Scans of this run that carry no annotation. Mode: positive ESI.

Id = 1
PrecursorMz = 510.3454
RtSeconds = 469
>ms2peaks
142.938;31%,510.345;100%
$$$$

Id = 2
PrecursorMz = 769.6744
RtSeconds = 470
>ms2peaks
90.978;4%,164.987;11%,179.001;18%,180.002;8%,180.984;9%,
194.997;24%,195.996;4%,197.009;6%,198.990;4%,210.991;7%,
213.005;9%,229.002;19%,247.011;5%,267.090;7%,281.102;4%,
435.277;10%,449.305;4%,769.674;100%
$$$$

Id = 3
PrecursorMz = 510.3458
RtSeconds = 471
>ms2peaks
142.938;33%,184.886;5%,284.820;4%,371.163;7%,510.344;100%
$$$$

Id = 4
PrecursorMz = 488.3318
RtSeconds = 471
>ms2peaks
82.946;7%,184.891;8%,349.172;4%,371.166;5%,488.332;100%
$$$$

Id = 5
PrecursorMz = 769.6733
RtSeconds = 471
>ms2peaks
137.061;5%,164.986;11%,179.001;32%,180.980;8%,194.994;30%,
197.013;19%,198.011;6%,198.996;7%,210.992;12%,213.005;13%,
214.986;8%,229.001;18%,247.013;5%,267.090;4%,281.111;6%,
435.273;6%,436.279;4%,769.676;100%
$$$$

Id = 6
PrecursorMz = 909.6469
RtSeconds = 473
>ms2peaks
247.167;2%,371.168;2%,433.301;2%,685.430;1%,909.648;100%
$$$$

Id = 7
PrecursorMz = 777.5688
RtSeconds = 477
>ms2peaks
371.172;1%,777.570;100%
$$$$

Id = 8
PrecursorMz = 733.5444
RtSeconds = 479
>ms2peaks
151.149;1%,161.018;1%,164.922;1%,184.074;1%,184.889;2%,
414.298;3%,415.306;1%,486.266;2%,559.520;1%,733.544;100%
$$$$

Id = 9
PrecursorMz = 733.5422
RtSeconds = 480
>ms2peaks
123.116;2%,164.922;3%,184.075;6%,184.886;3%,321.261;3%,
339.271;2%,360.984;3%,371.163;3%,414.299;6%,731.599;2%,
733.545;100%
$$$$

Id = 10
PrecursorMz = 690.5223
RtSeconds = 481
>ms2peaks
184.890;3%,195.000;3%,687.449;8%,688.446;3%,690.520;100%
$$$$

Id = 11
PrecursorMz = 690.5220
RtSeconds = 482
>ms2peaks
142.939;15%,164.921;17%,264.848;11%,319.221;11%,355.265;12%,
687.439;32%,690.521;100%
$$$$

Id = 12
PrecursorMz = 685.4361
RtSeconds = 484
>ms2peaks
80.949;4%,342.777;5%,685.436;100%
$$$$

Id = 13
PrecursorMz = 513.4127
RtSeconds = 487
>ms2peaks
142.939;27%,160.951;3%,184.890;4%,284.272;2%,284.813;2%,
369.352;3%,371.159;3%,513.412;100%
$$$$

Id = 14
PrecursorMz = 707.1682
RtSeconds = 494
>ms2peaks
164.920;2%,223.066;3%,225.044;2%,283.047;1%,285.011;1%,
299.063;3%,300.063;2%,301.061;2%,355.069;5%,356.071;4%,
357.069;4%,358.079;1%,361.026;2%,371.100;1%,373.097;1%,
430.089;1%,705.607;1%,707.168;100%
$$$$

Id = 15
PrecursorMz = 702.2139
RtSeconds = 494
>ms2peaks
149.045;11%,223.064;37%,224.064;11%,225.045;14%,266.998;14%,
281.051;26%,285.007;25%,299.063;39%,341.018;28%,355.070;100%,
356.071;31%,357.068;25%,359.026;32%,371.100;29%,372.102;11%,
429.088;25%,430.090;16%,700.594;9%
$$$$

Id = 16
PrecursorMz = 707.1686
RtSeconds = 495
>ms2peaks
164.922;2%,167.057;2%,224.065;2%,225.065;2%,266.999;1%,
268.998;2%,285.010;3%,299.066;2%,301.060;2%,343.012;2%,
355.074;6%,356.073;4%,357.072;8%,361.024;3%,431.090;3%,
704.442;1%,705.616;2%,707.169;100%
$$$$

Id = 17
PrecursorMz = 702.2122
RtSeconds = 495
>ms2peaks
211.028;19%,223.064;40%,224.066;16%,225.048;12%,267.001;29%,
281.052;30%,285.010;47%,299.060;29%,341.017;20%,355.069;100%,
356.074;20%,357.069;21%,359.032;36%,360.029;21%,371.100;23%,
373.090;12%,429.091;13%,699.601;22%
$$$$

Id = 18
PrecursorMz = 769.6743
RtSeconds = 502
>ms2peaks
164.985;9%,179.002;36%,180.000;4%,180.981;14%,194.997;24%,
197.010;14%,198.990;6%,210.992;8%,213.007;10%,214.986;6%,
229.002;23%,230.001;4%,249.078;5%,267.090;6%,281.109;4%,
435.279;8%,449.295;4%,769.672;100%
$$$$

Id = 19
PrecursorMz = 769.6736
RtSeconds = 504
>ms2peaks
164.985;7%,179.002;30%,180.002;7%,180.979;5%,194.998;21%,
197.012;16%,198.992;8%,210.993;8%,213.006;9%,214.009;4%,
214.987;9%,229.002;10%,247.017;3%,249.083;7%,267.092;9%,
281.107;4%,435.282;4%,769.674;100%
$$$$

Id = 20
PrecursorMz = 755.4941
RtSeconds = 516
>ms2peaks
80.946;2%,345.233;3%,381.177;2%,419.253;3%,697.538;12%,
698.551;5%,699.524;2%,702.506;2%,719.520;100%,720.438;2%,
720.522;42%,721.528;10%,722.534;2%,753.483;2%,755.503;2%
$$$$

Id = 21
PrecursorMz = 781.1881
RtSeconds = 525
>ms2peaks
149.045;3%,223.063;5%,281.050;5%,282.051;3%,285.009;5%,
299.064;5%,301.058;4%,341.019;3%,342.018;3%,355.070;12%,
356.071;10%,357.068;13%,358.067;3%,359.030;4%,361.024;4%,
373.099;3%,431.088;4%,781.187;100%
$$$$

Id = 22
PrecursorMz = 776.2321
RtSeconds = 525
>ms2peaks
149.045;12%,223.064;29%,225.043;9%,266.999;12%,281.051;28%,
285.010;18%,297.082;9%,299.062;36%,300.063;8%,341.019;17%,
355.070;100%,356.069;41%,357.070;19%,359.028;26%,360.030;11%,
371.102;30%,372.101;11%,429.089;22%
$$$$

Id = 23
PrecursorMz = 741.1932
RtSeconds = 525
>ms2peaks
147.066;24%,149.046;47%,167.056;18%,221.084;17%,225.043;20%,
239.096;22%,281.052;66%,282.051;19%,299.062;100%,300.062;22%,
301.058;14%,341.019;32%,344.974;17%,355.071;18%,359.029;44%,
360.028;14%,415.038;32%,429.088;17%
$$$$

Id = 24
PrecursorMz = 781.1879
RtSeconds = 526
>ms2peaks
149.042;4%,223.063;11%,281.051;6%,282.054;4%,283.052;4%,
299.059;8%,301.060;5%,341.017;4%,355.072;16%,356.070;16%,
357.069;13%,358.070;4%,360.029;4%,361.027;5%,371.101;5%,
372.104;4%,431.087;6%,781.187;100%
$$$$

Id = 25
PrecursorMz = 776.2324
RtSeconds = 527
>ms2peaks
223.064;33%,266.999;11%,281.050;26%,285.010;26%,297.082;11%,
299.063;42%,300.062;10%,341.019;20%,355.069;100%,356.071;47%,
357.067;13%,359.028;27%,371.102;31%,372.104;13%,429.092;28%,
430.088;10%,772.683;14%,773.674;11%
$$$$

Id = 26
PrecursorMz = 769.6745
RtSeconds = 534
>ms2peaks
164.985;9%,179.001;28%,180.002;7%,180.980;12%,194.996;29%,
196.977;7%,197.010;21%,198.991;7%,210.991;9%,213.007;16%,
214.987;11%,229.002;13%,267.088;6%,281.103;7%,283.083;5%,
435.279;9%,449.292;4%,769.673;100%
$$$$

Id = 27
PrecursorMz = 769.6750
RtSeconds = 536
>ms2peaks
164.986;15%,179.002;35%,180.001;8%,180.981;10%,194.996;27%,
196.976;8%,197.012;17%,198.991;10%,210.992;12%,213.005;18%,
214.988;10%,229.003;20%,249.081;7%,263.096;6%,267.094;5%,
435.281;8%,449.292;5%,769.673;100%
$$$$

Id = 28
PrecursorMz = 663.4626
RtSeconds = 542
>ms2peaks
311.293;77%,421.267;53%,439.199;33%,440.200;15%,495.267;100%,
496.270;73%,497.282;16%,551.334;62%,552.335;30%,607.391;41%,
608.394;25%,660.450;15%,661.494;18%
$$$$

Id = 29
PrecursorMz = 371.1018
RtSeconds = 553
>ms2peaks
73.047;6%,149.045;10%,179.106;6%,237.106;7%,266.997;24%,
268.000;9%,268.982;5%,281.052;10%,283.039;5%,285.009;20%,
286.014;9%,299.059;12%,368.389;100%,369.391;25%
$$$$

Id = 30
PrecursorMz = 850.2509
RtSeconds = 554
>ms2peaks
223.064;19%,267.000;7%,281.051;14%,285.011;10%,297.083;10%,
299.064;31%,341.018;19%,355.070;100%,356.073;29%,357.069;18%,
359.029;25%,360.028;8%,371.101;32%,372.100;13%,373.101;9%,
429.089;26%,430.091;12%,445.120;12%
$$$$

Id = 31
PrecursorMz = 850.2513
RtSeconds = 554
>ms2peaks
223.065;29%,281.052;18%,285.010;18%,299.061;25%,300.062;6%,
341.018;22%,343.020;8%,355.070;100%,356.070;36%,357.069;32%,
359.029;23%,360.032;12%,371.102;42%,372.102;11%,373.099;7%,
429.091;28%,430.089;9%,445.120;13%
$$$$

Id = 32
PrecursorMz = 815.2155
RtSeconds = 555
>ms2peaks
73.048;14%,147.064;13%,149.043;21%,221.083;38%,225.044;20%,
239.095;53%,266.996;18%,281.050;31%,285.010;25%,299.061;54%,
301.060;16%,341.018;15%,355.069;100%,356.066;39%,357.069;22%,
359.031;14%,415.043;15%,771.679;21%
$$$$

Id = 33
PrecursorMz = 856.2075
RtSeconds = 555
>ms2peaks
103.895;11%,223.065;7%,285.011;7%,299.062;9%,301.055;7%,
355.073;20%,356.071;33%,357.068;36%,358.069;16%,360.031;12%,
361.031;11%,371.096;9%,372.098;7%,373.098;7%,374.101;7%,
430.096;7%,431.087;11%,856.211;100%
$$$$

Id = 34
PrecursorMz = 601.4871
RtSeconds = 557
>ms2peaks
164.986;28%,179.001;97%,180.001;15%,180.980;27%,194.995;67%,
195.995;13%,196.978;13%,197.010;36%,198.011;20%,198.990;15%,
210.994;23%,213.007;35%,214.986;26%,229.002;34%,249.079;19%,
267.091;20%,281.106;12%,601.487;100%
$$$$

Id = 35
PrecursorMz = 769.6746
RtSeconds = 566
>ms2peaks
164.986;13%,179.001;26%,180.982;13%,194.997;22%,195.997;5%,
197.013;23%,198.993;7%,210.991;13%,213.007;17%,214.006;5%,
214.986;7%,229.002;17%,249.081;6%,281.107;6%,282.107;5%,
435.281;8%,449.296;6%,769.673;100%
$$$$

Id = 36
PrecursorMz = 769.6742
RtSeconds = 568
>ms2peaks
164.985;9%,179.003;30%,180.002;5%,180.982;11%,194.996;26%,
196.978;9%,197.011;17%,198.992;10%,210.990;7%,213.009;11%,
229.002;16%,247.009;6%,249.080;6%,263.095;6%,281.104;5%,
435.278;7%,449.300;6%,769.673;100%
$$$$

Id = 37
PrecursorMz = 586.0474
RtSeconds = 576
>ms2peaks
282.278;10%,308.303;4%,331.958;6%,371.966;3%,391.972;3%,
393.969;9%,455.989;9%,475.996;21%,558.016;100%,559.021;12%,
586.049;22%
$$$$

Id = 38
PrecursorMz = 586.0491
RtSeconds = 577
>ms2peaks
280.267;6%,282.281;6%,308.301;8%,311.953;6%,393.969;10%,
413.986;5%,455.990;7%,475.991;20%,496.010;4%,557.946;4%,
558.016;100%,559.018;11%,583.502;5%,586.045;40%
$$$$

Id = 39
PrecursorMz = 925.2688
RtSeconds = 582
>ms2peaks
223.066;15%,281.050;10%,285.008;6%,297.080;7%,299.059;11%,
341.017;8%,355.072;46%,356.072;15%,357.068;8%,359.031;10%,
371.102;23%,372.104;12%,373.093;7%,429.089;25%,430.086;11%,
445.118;9%,922.008;100%,923.012;45%
$$$$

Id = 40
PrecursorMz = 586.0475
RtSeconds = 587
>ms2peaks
282.281;5%,310.313;4%,331.955;4%,393.973;8%,433.981;5%,
455.983;9%,475.992;10%,558.016;100%,559.015;12%,560.023;5%,
586.048;37%
$$$$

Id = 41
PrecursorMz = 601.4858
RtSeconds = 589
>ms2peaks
164.986;28%,179.001;74%,180.002;20%,180.981;24%,194.996;52%,
195.994;11%,197.012;46%,198.991;22%,210.992;35%,213.004;44%,
214.986;13%,229.002;47%,247.013;13%,249.080;23%,263.095;12%,
267.091;13%,281.105;14%,601.487;100%
$$$$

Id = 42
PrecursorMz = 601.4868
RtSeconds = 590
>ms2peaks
164.986;26%,179.001;75%,180.981;41%,194.997;70%,195.996;18%,
196.978;23%,197.012;51%,198.991;24%,210.992;30%,213.006;37%,
214.987;28%,229.001;41%,247.013;15%,249.081;20%,263.097;16%,
267.090;15%,281.105;34%,601.488;100%
$$$$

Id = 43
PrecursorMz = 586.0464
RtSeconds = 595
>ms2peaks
123.043;5%,227.131;6%,299.064;5%,310.313;4%,331.948;5%,
393.971;8%,411.989;6%,413.976;10%,455.991;12%,475.990;13%,
476.997;6%,494.004;6%,558.016;100%,559.020;10%,586.045;33%
$$$$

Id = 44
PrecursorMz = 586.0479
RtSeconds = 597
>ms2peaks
237.111;6%,373.958;6%,393.986;7%,413.982;5%,476.001;16%,
558.017;100%,559.021;10%,586.048;25%
$$$$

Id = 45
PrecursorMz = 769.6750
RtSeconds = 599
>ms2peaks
164.985;9%,179.002;28%,180.004;5%,180.982;6%,194.996;28%,
197.011;15%,198.990;6%,210.990;7%,213.008;12%,214.986;6%,
229.002;16%,249.083;4%,267.088;5%,281.108;7%,435.277;9%,
436.280;5%,449.292;5%,769.675;100%
$$$$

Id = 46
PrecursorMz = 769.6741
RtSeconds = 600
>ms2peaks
164.984;8%,179.001;30%,180.004;7%,180.981;8%,194.996;33%,
195.998;6%,196.977;4%,197.009;13%,198.013;4%,210.990;16%,
213.005;13%,214.988;6%,229.001;15%,247.011;4%,281.106;7%,
435.269;8%,449.292;8%,769.672;100%
$$$$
